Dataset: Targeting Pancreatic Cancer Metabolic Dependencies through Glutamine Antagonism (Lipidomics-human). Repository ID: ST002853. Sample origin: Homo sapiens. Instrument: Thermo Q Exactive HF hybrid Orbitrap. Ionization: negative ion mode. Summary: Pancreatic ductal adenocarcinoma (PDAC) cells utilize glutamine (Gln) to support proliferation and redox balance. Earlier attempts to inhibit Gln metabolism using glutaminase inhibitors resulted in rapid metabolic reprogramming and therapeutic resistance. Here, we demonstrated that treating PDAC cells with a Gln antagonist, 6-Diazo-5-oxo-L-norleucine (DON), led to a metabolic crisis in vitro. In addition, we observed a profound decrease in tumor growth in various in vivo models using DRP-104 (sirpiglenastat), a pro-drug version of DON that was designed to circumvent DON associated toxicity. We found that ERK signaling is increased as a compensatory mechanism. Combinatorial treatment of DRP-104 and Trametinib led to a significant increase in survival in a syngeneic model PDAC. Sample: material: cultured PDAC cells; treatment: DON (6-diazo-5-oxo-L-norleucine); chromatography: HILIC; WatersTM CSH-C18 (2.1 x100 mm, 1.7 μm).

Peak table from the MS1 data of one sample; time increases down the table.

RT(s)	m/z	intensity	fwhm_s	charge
5	76.987	1.4e5	8	-
5	93.008	6.1e4	4	-
5	97.003	3.0e4	8	-
8	204.912	1.4e5	7	-
8	130.049	1.2e5	13	-
8	77.754	1.0e5	5	-
8	244.906	9.7e4	5	-
8	172.956	9.4e4	9	-
8	268.924	9.1e4	4	-
8	84.989	9.0e4	8	-
8	132.029	8.9e4	10	-
8	77.721	8.6e4	9	-
8	121.430	8.5e4	5	-
8	328.878	8.5e4	7	-
8	253.216	8.1e4	5	-
8	77.732	8.1e4	5	-
8	121.474	7.2e4	5	-
8	294.902	7.2e4	8	-
8	161.044	7.1e4	7	-
8	135.029	6.9e4	9	-
8	121.519	6.9e4	5	-
8	248.972	6.6e4	9	-
8	310.876	6.2e4	7	-
8	114.018	6.2e4	10	-
8	485.891	6.0e4	9	-
8	121.495	6.0e4	13	-
8	77.755	5.9e4	8	-
8	190.953	5.7e4	6	-
8	77.733	5.6e4	10	-
8	85.998	5.3e4	5	-
8	121.517	5.1e4	5	-
8	121.451	5.0e4	12	-
8	77.710	5.0e4	9	-
8	96.976	4.9e4	9	-
8	486.069	4.6e4	8	-
8	334.895	4.5e4	24	-
8	129.018	4.3e4	5	-
8	121.429	4.1e4	5	-
8	104.034	3.9e4	5	-
8	485.715	3.8e4	5	-
